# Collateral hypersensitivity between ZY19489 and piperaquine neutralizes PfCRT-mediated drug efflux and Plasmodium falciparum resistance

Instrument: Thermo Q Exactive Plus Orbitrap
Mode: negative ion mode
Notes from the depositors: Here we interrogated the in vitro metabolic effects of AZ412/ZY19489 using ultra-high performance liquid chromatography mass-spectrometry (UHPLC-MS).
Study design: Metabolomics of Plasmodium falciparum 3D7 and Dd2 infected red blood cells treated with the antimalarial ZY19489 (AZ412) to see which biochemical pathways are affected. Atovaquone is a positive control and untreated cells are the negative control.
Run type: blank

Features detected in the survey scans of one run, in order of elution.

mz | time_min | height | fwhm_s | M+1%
345.154 | 19.48 | 6.3e4 | 2 | -
470.397 | 19.48 | 6.1e4 | 7 | -
329.209 | 19.49 | 4.3e5 | 5 | 17
582.486 | 19.49 | 2.0e5 | 4 | 33
332.183 | 19.49 | 1.6e5 | 5 | -
496.340 | 19.49 | 1.5e5 | 6 | -
552.402 | 19.49 | 1.4e5 | 5 | -
726.496 | 19.49 | 1.3e5 | 3 | -
546.355 | 19.49 | 1.1e5 | 3 | -
321.219 | 19.49 | 1.0e5 | 23 | -
353.198 | 19.49 | 9.3e4 | 5 | -
396.218 | 19.49 | 9.3e4 | 6 | -
464.302 | 19.49 | 8.0e4 | 9 | -
313.222 | 19.49 | 7.1e4 | 7 | -
395.221 | 19.49 | 6.8e4 | 3 | -
293.187 | 19.50 | 3.0e5 | 6 | -
494.970 | 19.50 | 2.6e5 | 4 | -
333.219 | 19.50 | 2.4e5 | 7 | -
459.203 | 19.50 | 1.7e5 | 5 | -
400.290 | 19.50 | 1.2e5 | 12 | -
293.224 | 19.50 | 8.9e4 | 10 | -
410.275 | 19.50 | 8.6e4 | 13 | -
386.219 | 19.50 | 6.7e4 | 15 | -
387.323 | 19.50 | 5.7e4 | 3 | -
318.172 | 19.51 | 3.9e5 | 9 | 23
406.224 | 19.51 | 1.9e5 | 10 | -
389.258 | 19.52 | 4.3e5 | 6 | 18
265.192 | 19.52 | 3.4e5 | 16 | -
327.237 | 19.52 | 2.7e5 | 6 | -
276.197 | 19.52 | 1.8e5 | 6 | -
263.213 | 19.52 | 1.6e5 | 6 | -
256.228 | 19.52 | 1.3e5 | 6 | -
738.948 | 19.52 | 1.1e5 | 3 | -
368.292 | 19.52 | 1.0e5 | 6 | -
620.429 | 19.52 | 9.8e4 | 3 | -
421.235 | 19.52 | 6.6e4 | 13 | -
376.233 | 19.52 | 6.5e4 | 4 | -
271.211 | 19.52 | 6.3e4 | 2 | -
479.313 | 19.52 | 6.2e4 | 5 | -
251.166 | 19.52 | 5.8e4 | 4 | -
340.286 | 19.52 | 5.6e4 | 4 | -
302.234 | 19.53 | 3.0e5 | 6 | -
382.224 | 19.53 | 2.2e5 | 40 | -
456.259 | 19.53 | 1.0e5 | 4 | -
486.355 | 19.53 | 8.8e4 | 2 | -
391.224 | 19.53 | 7.9e4 | 31 | -
368.970 | 19.53 | 7.7e4 | 3 | -
403.297 | 19.53 | 6.8e4 | 3 | -
499.376 | 19.54 | 1.7e5 | 5 | -
416.277 | 19.54 | 1.6e5 | 6 | -
279.172 | 19.54 | 1.2e5 | 5 | -
253.218 | 19.54 | 7.7e4 | 14 | -
354.285 | 19.54 | 6.0e4 | 6 | -
597.413 | 19.54 | 5.8e4 | 2 | -
363.266 | 19.54 | 5.8e4 | 5 | -
306.208 | 19.54 | 5.0e5 | 5 | 19
322.185 | 19.54 | 4.6e5 | 4 | -
364.214 | 19.54 | 4.6e5 | 14 | 21
250.145 | 19.54 | 3.8e5 | 7 | -
439.355 | 19.54 | 3.6e5 | 7 | 28
363.230 | 19.54 | 3.4e5 | 7 | 17
395.328 | 19.54 | 2.8e5 | 5 | 23
321.189 | 19.54 | 2.2e5 | 4 | -
294.219 | 19.54 | 1.9e5 | 5 | -
283.239 | 19.54 | 1.8e5 | 7 | -
403.190 | 19.54 | 1.8e5 | 4 | -
350.282 | 19.54 | 1.7e5 | 7 | -
480.345 | 19.54 | 1.7e5 | 8 | -
379.224 | 19.54 | 1.6e5 | 26 | -
346.224 | 19.54 | 1.5e5 | 14 | -
317.224 | 19.54 | 1.5e5 | 5 | -
298.239 | 19.54 | 1.2e5 | 17 | -
391.255 | 19.54 | 1.2e5 | 5 | -
479.386 | 19.54 | 1.2e5 | 9 | -
420.223 | 19.54 | 1.1e5 | 3 | -
369.313 | 19.54 | 9.8e4 | 5 | -
483.381 | 19.54 | 8.9e4 | 5 | -
375.229 | 19.54 | 8.8e4 | 33 | -
395.365 | 19.54 | 8.4e4 | 18 | -
509.396 | 19.54 | 8.4e4 | 6 | -
418.261 | 19.54 | 7.2e4 | 17 | -
388.233 | 19.54 | 7.2e4 | 3 | -
452.386 | 19.54 | 7.2e4 | 3 | -
499.412 | 19.54 | 7.0e4 | 5 | -
374.198 | 19.54 | 7.0e4 | 5 | -
356.264 | 19.54 | 6.9e4 | 6 | -
409.235 | 19.54 | 6.9e4 | 44 | -
477.297 | 19.54 | 6.8e4 | 7 | -
320.208 | 19.54 | 6.7e4 | 4 | -
319.203 | 19.54 | 6.5e4 | 5 | -
419.329 | 19.54 | 6.2e4 | 5 | -
411.323 | 19.54 | 6.1e4 | 6 | -
484.413 | 19.54 | 5.7e4 | 2 | -
467.277 | 19.54 | 5.7e4 | 5 | -
325.250 | 19.55 | 4.7e5 | 5 | 19
288.218 | 19.55 | 4.7e5 | 5 | 14
268.156 | 19.55 | 2.3e5 | 7 | -
309.171 | 19.55 | 1.6e5 | 5 | -
424.235 | 19.55 | 1.2e5 | 37 | -
282.227 | 19.55 | 1.1e5 | 8 | -
420.240 | 19.55 | 1.1e5 | 63 | -
537.391 | 19.55 | 9.2e4 | 7 | -
412.235 | 19.55 | 9.2e4 | 24 | -
405.259 | 19.55 | 8.3e4 | 5 | -
482.397 | 19.55 | 8.1e4 | 2 | -
357.248 | 19.55 | 7.7e4 | 15 | -
429.334 | 19.55 | 7.3e4 | 5 | -
461.266 | 19.55 | 6.7e4 | 9 | -
320.201 | 19.55 | 6.6e4 | 4 | -
269.176 | 19.55 | 6.4e4 | 7 | -
497.360 | 19.55 | 6.2e4 | 3 | -
484.376 | 19.55 | 6.1e4 | 2 | -
402.229 | 19.55 | 5.9e4 | 3 | -
386.266 | 19.55 | 5.8e4 | 2 | -
391.274 | 19.56 | 2.5e5 | 6 | -
349.214 | 19.56 | 1.7e5 | 8 | -
301.206 | 19.56 | 9.9e4 | 3 | -
348.201 | 19.56 | 7.5e4 | 3 | -
336.195 | 19.56 | 7.3e4 | 3 | -
378.229 | 19.57 | 3.4e5 | 63 | 22
346.260 | 19.57 | 2.7e5 | 6 | -
426.298 | 19.57 | 7.5e4 | 3 | -
278.213 | 19.57 | 7.2e4 | 6 | -
362.218 | 19.58 | 1.9e5 | 5 | -
406.243 | 19.58 | 9.8e4 | 7 | -
361.221 | 19.58 | 9.7e4 | 4 | -
308.260 | 19.58 | 5.7e4 | 2 | -
408.310 | 19.59 | 4.3e5 | 6 | 23
647.537 | 19.59 | 3.5e5 | 4 | 36
609.522 | 19.59 | 3.1e5 | 5 | 39
592.543 | 19.59 | 2.8e5 | 4 | 46
607.506 | 19.59 | 1.5e5 | 5 | -
608.538 | 19.59 | 1.4e5 | 4 | -
555.475 | 19.59 | 1.0e5 | 5 | -
656.486 | 19.59 | 9.6e4 | 4 | -
271.203 | 19.59 | 7.4e4 | 5 | -
668.486 | 19.60 | 3.2e5 | 5 | 45
625.517 | 19.60 | 2.7e5 | 5 | 40
637.454 | 19.60 | 2.5e5 | 5 | 31
422.295 | 19.60 | 2.3e5 | 6 | -
716.535 | 19.60 | 2.3e5 | 5 | 51
386.328 | 19.60 | 2.2e5 | 5 | -
721.550 | 19.60 | 2.2e5 | 5 | 39
649.554 | 19.60 | 2.2e5 | 4 | -
675.603 | 19.60 | 1.9e5 | 3 | -
545.283 | 19.60 | 1.8e5 | 5 | -
624.460 | 19.60 | 1.7e5 | 4 | -
611.538 | 19.60 | 1.4e5 | 5 | -
583.506 | 19.60 | 1.3e5 | 3 | -
431.273 | 19.60 | 1.2e5 | 3 | -
709.513 | 19.60 | 1.1e5 | 3 | -
680.595 | 19.60 | 1.1e5 | 5 | -
681.518 | 19.60 | 1.0e5 | 3 | -
680.486 | 19.60 | 9.8e4 | 4 | -
627.533 | 19.60 | 9.2e4 | 3 | -
323.198 | 19.60 | 8.7e4 | 14 | -
596.500 | 19.60 | 8.7e4 | 4 | -
485.433 | 19.60 | 8.1e4 | 4 | -
336.255 | 19.60 | 7.0e4 | 5 | -
553.459 | 19.60 | 6.7e4 | 2 | -
723.565 | 19.61 | 3.8e5 | 4 | 53
500.280 | 19.61 | 3.5e5 | 5 | -
338.234 | 19.61 | 3.4e5 | 40 | 21
576.402 | 19.61 | 3.3e5 | 5 | 37
757.510 | 19.61 | 2.8e5 | 4 | 41
688.491 | 19.61 | 2.2e5 | 5 | -
684.616 | 19.61 | 2.1e5 | 5 | 48
716.556 | 19.61 | 1.9e5 | 4 | 52
544.287 | 19.61 | 1.8e5 | 5 | -
718.503 | 19.61 | 1.7e5 | 4 | -
663.470 | 19.61 | 1.5e5 | 4 | -
648.460 | 19.61 | 1.3e5 | 5 | -
692.486 | 19.61 | 1.2e5 | 3 | -
664.455 | 19.61 | 1.1e5 | 5 | -
402.340 | 19.61 | 1.0e5 | 5 | -
433.334 | 19.61 | 9.8e4 | 6 | -
499.284 | 19.61 | 8.9e4 | 4 | -
594.413 | 19.61 | 8.5e4 | 4 | -
333.231 | 19.61 | 6.8e4 | 3 | -
720.518 | 19.61 | 6.4e4 | 3 | -
666.471 | 19.62 | 4.8e5 | 5 | 35
501.277 | 19.62 | 4.6e5 | 5 | 20
430.256 | 19.62 | 4.2e5 | 5 | -
313.214 | 19.62 | 3.7e5 | 11 | 17
652.492 | 19.62 | 3.5e5 | 4 | 41
690.507 | 19.62 | 2.7e5 | 4 | -
543.224 | 19.62 | 1.9e5 | 4 | -
665.523 | 19.62 | 1.8e5 | 4 | -
719.534 | 19.62 | 1.7e5 | 5 | 48
634.481 | 19.62 | 1.6e5 | 5 | -
487.301 | 19.62 | 1.4e5 | 4 | -
739.560 | 19.62 | 1.0e5 | 4 | -
772.549 | 19.62 | 1.0e5 | 2 | -
675.532 | 19.62 | 9.8e4 | 4 | -
526.495 | 19.62 | 9.4e4 | 3 | -
565.206 | 19.62 | 9.0e4 | 3 | -
269.224 | 19.62 | 7.4e4 | 4 | -
449.264 | 19.63 | 4.1e5 | 6 | 26
359.292 | 19.63 | 4.0e5 | 7 | 20
471.292 | 19.63 | 3.0e5 | 5 | -
336.291 | 19.63 | 2.8e5 | 6 | -
398.210 | 19.63 | 2.6e5 | 6 | 31
636.460 | 19.63 | 2.3e5 | 5 | -
568.433 | 19.63 | 1.8e5 | 3 | -
403.237 | 19.63 | 1.7e5 | 5 | -
326.264 | 19.63 | 1.5e5 | 4 | -
527.479 | 19.63 | 1.4e5 | 3 | -
384.195 | 19.63 | 1.4e5 | 6 | -
593.527 | 19.63 | 1.3e5 | 6 | -
299.270 | 19.63 | 1.2e5 | 6 | -
274.181 | 19.63 | 1.1e5 | 4 | -
663.507 | 19.63 | 9.9e4 | 3 | -
371.327 | 19.63 | 9.7e4 | 7 | -
425.230 | 19.63 | 8.9e4 | 6 | -
356.317 | 19.63 | 8.4e4 | 3 | -
260.187 | 19.64 | 3.3e5 | 5 | -
461.182 | 19.64 | 1.3e5 | 5 | -
377.208 | 19.64 | 1.2e5 | 12 | -
691.501 | 19.64 | 8.1e4 | 4 | -
358.224 | 19.66 | 4.3e5 | 68 | 20
367.304 | 19.66 | 1.5e5 | 8 | -
737.546 | 19.66 | 1.1e5 | 2 | -
495.260 | 19.66 | 1.0e5 | 3 | -
316.192 | 19.66 | 8.6e4 | 13 | -
260.166 | 19.66 | 7.2e4 | 10 | -
365.245 | 19.67 | 4.5e5 | 51 | -
441.406 | 19.67 | 1.8e5 | 5 | -
304.192 | 19.67 | 1.6e5 | 8 | -
523.412 | 19.67 | 1.6e5 | 14 | -
257.176 | 19.67 | 1.3e5 | 5 | -
291.161 | 19.67 | 9.5e4 | 3 | -
484.412 | 19.67 | 9.4e4 | 5 | -
430.301 | 19.67 | 9.2e4 | 5 | -
388.214 | 19.67 | 7.3e4 | 14 | -
354.248 | 19.67 | 6.5e4 | 13 | -
263.213 | 19.68 | 3.4e5 | 5 | -
395.256 | 19.68 | 2.3e5 | 58 | -
349.222 | 19.68 | 1.3e5 | 9 | -
251.177 | 19.68 | 8.8e4 | 7 | -
292.156 | 19.68 | 6.5e4 | 4 | -
265.181 | 19.68 | 5.7e4 | 5 | -
323.235 | 19.69 | 4.6e5 | 6 | 18
262.181 | 19.69 | 3.3e5 | 10 | -
636.533 | 19.69 | 3.0e5 | 5 | 35
384.276 | 19.69 | 2.4e5 | 6 | -
470.397 | 19.69 | 2.3e5 | 9 | 31
339.266 | 19.69 | 2.1e5 | 6 | -
608.429 | 19.69 | 2.1e5 | 4 | -
301.250 | 19.69 | 1.9e5 | 7 | -
404.227 | 19.69 | 1.9e5 | 5 | -
250.153 | 19.69 | 1.8e5 | 5 | -
578.418 | 19.69 | 1.8e5 | 8 | -
398.266 | 19.69 | 1.4e5 | 6 | -
413.339 | 19.69 | 1.3e5 | 11 | -
609.460 | 19.69 | 1.3e5 | 5 | -
367.225 | 19.69 | 1.0e5 | 10 | -
313.222 | 19.69 | 1.0e5 | 8 | -
400.290 | 19.69 | 9.6e4 | 12 | -
374.218 | 19.69 | 9.1e4 | 11 | -
403.231 | 19.69 | 8.7e4 | 3 | -
495.381 | 19.69 | 8.6e4 | 5 | -
426.323 | 19.69 | 8.2e4 | 7 | -
467.277 | 19.69 | 8.1e4 | 7 | -
380.292 | 19.69 | 7.9e4 | 4 | -
277.192 | 19.69 | 7.7e4 | 9 | -
702.507 | 19.69 | 7.4e4 | 4 | -
424.355 | 19.69 | 6.7e4 | 4 | -
310.239 | 19.69 | 6.5e4 | 7 | -
372.214 | 19.70 | 4.8e5 | 5 | -
280.180 | 19.70 | 4.8e5 | 5 | -
355.297 | 19.70 | 4.3e5 | 6 | 24
410.339 | 19.70 | 3.5e5 | 5 | 25
536.371 | 19.70 | 2.9e5 | 5 | 33
433.271 | 19.70 | 1.6e5 | 65 | -
411.251 | 19.70 | 1.4e5 | 38 | -
373.244 | 19.70 | 1.2e5 | 5 | -
469.329 | 19.70 | 1.2e5 | 6 | -
437.266 | 19.70 | 1.1e5 | 71 | -
375.229 | 19.70 | 1.0e5 | 6 | -
381.313 | 19.70 | 9.2e4 | 14 | -
359.212 | 19.70 | 8.4e4 | 3 | -
275.129 | 19.70 | 8.3e4 | 3 | -
374.266 | 19.70 | 6.4e4 | 2 | -
582.449 | 19.70 | 6.0e4 | 2 | -
286.203 | 19.71 | 4.4e5 | 5 | 17
294.208 | 19.71 | 4.2e5 | 14 | 21
279.161 | 19.71 | 2.4e5 | 5 | -
592.434 | 19.71 | 1.4e5 | 4 | -
304.156 | 19.71 | 1.2e5 | 6 | -
481.292 | 19.71 | 1.0e5 | 10 | -
783.510 | 19.71 | 9.0e4 | 3 | -
343.297 | 19.71 | 8.3e4 | 7 | -
438.250 | 19.71 | 7.2e4 | 11 | -
409.271 | 19.71 | 3.8e5 | 40 | 26
316.229 | 19.71 | 2.4e5 | 5 | -
418.292 | 19.71 | 1.7e5 | 5 | -
644.466 | 19.71 | 1.7e5 | 4 | -
388.233 | 19.71 | 1.5e5 | 5 | -
405.259 | 19.71 | 1.5e5 | 13 | -
385.235 | 19.71 | 1.1e5 | 13 | -
357.229 | 19.71 | 1.1e5 | 11 | -
258.171 | 19.71 | 1.0e5 | 5 | -
414.287 | 19.71 | 1.0e5 | 8 | -
397.235 | 19.71 | 9.9e4 | 51 | -
293.140 | 19.71 | 9.5e4 | 7 | -
356.264 | 19.71 | 8.6e4 | 11 | -
406.279 | 19.71 | 7.7e4 | 9 | -
348.182 | 19.71 | 7.4e4 | 4 | -
489.214 | 19.71 | 7.3e4 | 2 | -
497.397 | 19.71 | 6.9e4 | 4 | -
336.182 | 19.71 | 6.8e4 | 11 | -
274.167 | 19.71 | 6.3e4 | 6 | -
385.179 | 19.72 | 5.2e5 | 4 | 20
418.326 | 19.72 | 3.9e5 | 34 | 27
373.235 | 19.72 | 3.0e5 | 7 | -
396.240 | 19.72 | 2.7e5 | 17 | 28
370.216 | 19.72 | 2.4e5 | 5 | -
335.211 | 19.72 | 2.2e5 | 15 | -
661.554 | 19.72 | 1.8e5 | 5 | -
369.313 | 19.72 | 1.8e5 | 8 | -
371.219 | 19.72 | 1.1e5 | 7 | -
385.227 | 19.72 | 1.0e5 | 6 | -
747.566 | 19.72 | 9.0e4 | 3 | -
283.203 | 19.72 | 8.5e4 | 14 | -
387.251 | 19.72 | 8.5e4 | 8 | -
356.318 | 19.72 | 7.8e4 | 3 | -
269.224 | 19.72 | 7.6e4 | 2 | -
455.350 | 19.72 | 6.8e4 | 4 | -
368.209 | 19.72 | 6.5e4 | 5 | -
324.183 | 19.72 | 6.1e4 | 3 | -
455.277 | 19.72 | 5.8e4 | 7 | -
371.256 | 19.73 | 4.5e5 | 18 | 19
336.219 | 19.73 | 3.9e5 | 29 | 21
332.224 | 19.73 | 3.8e5 | 11 | 26
440.264 | 19.73 | 2.5e5 | 6 | -
318.229 | 19.73 | 1.9e5 | 8 | -
494.397 | 19.73 | 1.7e5 | 5 | -
413.266 | 19.73 | 1.6e5 | 63 | -
439.267 | 19.73 | 1.3e5 | 3 | -
283.239 | 19.73 | 9.5e4 | 10 | -
405.240 | 19.73 | 8.2e4 | 23 | -
443.350 | 19.73 | 7.4e4 | 7 | -
341.209 | 19.73 | 7.1e4 | 6 | -
375.243 | 19.73 | 6.9e4 | 6 | -
324.255 | 19.73 | 6.6e4 | 3 | -
463.338 | 19.73 | 6.5e4 | 2 | -
428.285 | 19.73 | 5.6e4 | 4 | -
256.229 | 19.74 | 3.9e5 | 5 | 18
322.239 | 19.74 | 2.9e5 | 16 | -
415.355 | 19.74 | 1.2e5 | 11 | -
292.205 | 19.74 | 1.0e5 | 3 | -
393.212 | 19.74 | 8.9e4 | 3 | -
345.276 | 19.74 | 7.2e4 | 9 | -
333.255 | 19.74 | 7.1e4 | 6 | -
439.346 | 19.74 | 6.9e4 | 3 | -
392.209 | 19.77 | 3.6e5 | 6 | -
305.209 | 19.77 | 3.0e5 | 5 | -
296.223 | 19.77 | 2.3e5 | 6 | -
393.349 | 19.77 | 2.2e5 | 6 | -
435.270 | 19.77 | 1.4e5 | 5 | -
354.240 | 19.77 | 1.4e5 | 7 | -
293.196 | 19.77 | 1.3e5 | 7 | -
408.324 | 19.77 | 1.2e5 | 5 | -
294.219 | 19.77 | 1.2e5 | 5 | -
293.224 | 19.77 | 9.0e4 | 8 | -
281.187 | 19.77 | 8.8e4 | 12 | -
393.248 | 19.77 | 7.9e4 | 8 | -
286.239 | 19.77 | 7.7e4 | 14 | -
416.302 | 19.77 | 6.9e4 | 3 | -
374.198 | 19.77 | 6.5e4 | 3 | -
326.254 | 19.77 | 6.1e4 | 3 | -
285.126 | 19.78 | 4.9e5 | 4 | -
418.261 | 19.78 | 3.9e5 | 5 | 27
358.239 | 19.78 | 2.8e5 | 5 | -
347.234 | 19.78 | 2.5e5 | 27 | -
283.111 | 19.78 | 2.2e5 | 3 | -
323.271 | 19.78 | 2.1e5 | 5 | -
265.145 | 19.78 | 1.8e5 | 5 | -
425.266 | 19.78 | 1.8e5 | 54 | -
431.313 | 19.78 | 1.5e5 | 19 | -
340.228 | 19.78 | 1.3e5 | 4 | -
478.318 | 19.78 | 1.3e5 | 8 | -
376.214 | 19.78 | 1.3e5 | 62 | -
428.266 | 19.78 | 1.3e5 | 14 | -
316.169 | 19.78 | 1.3e5 | 5 | -
387.243 | 19.78 | 1.2e5 | 12 | -
394.216 | 19.78 | 1.1e5 | 3 | -
325.203 | 19.78 | 1.1e5 | 14 | -
423.251 | 19.78 | 9.7e4 | 64 | -
404.263 | 19.78 | 9.1e4 | 11 | -
343.213 | 19.78 | 8.9e4 | 4 | -
452.266 | 19.78 | 8.8e4 | 14 | -
352.269 | 19.78 | 8.6e4 | 11 | -
523.339 | 19.78 | 8.4e4 | 4 | -
345.240 | 19.78 | 8.2e4 | 6 | -
434.274 | 19.78 | 8.1e4 | 5 | -
400.271 | 19.78 | 8.1e4 | 11 | -
337.208 | 19.78 | 7.5e4 | 9 | -
427.391 | 19.78 | 7.1e4 | 2 | -
361.227 | 19.78 | 7.0e4 | 4 | -
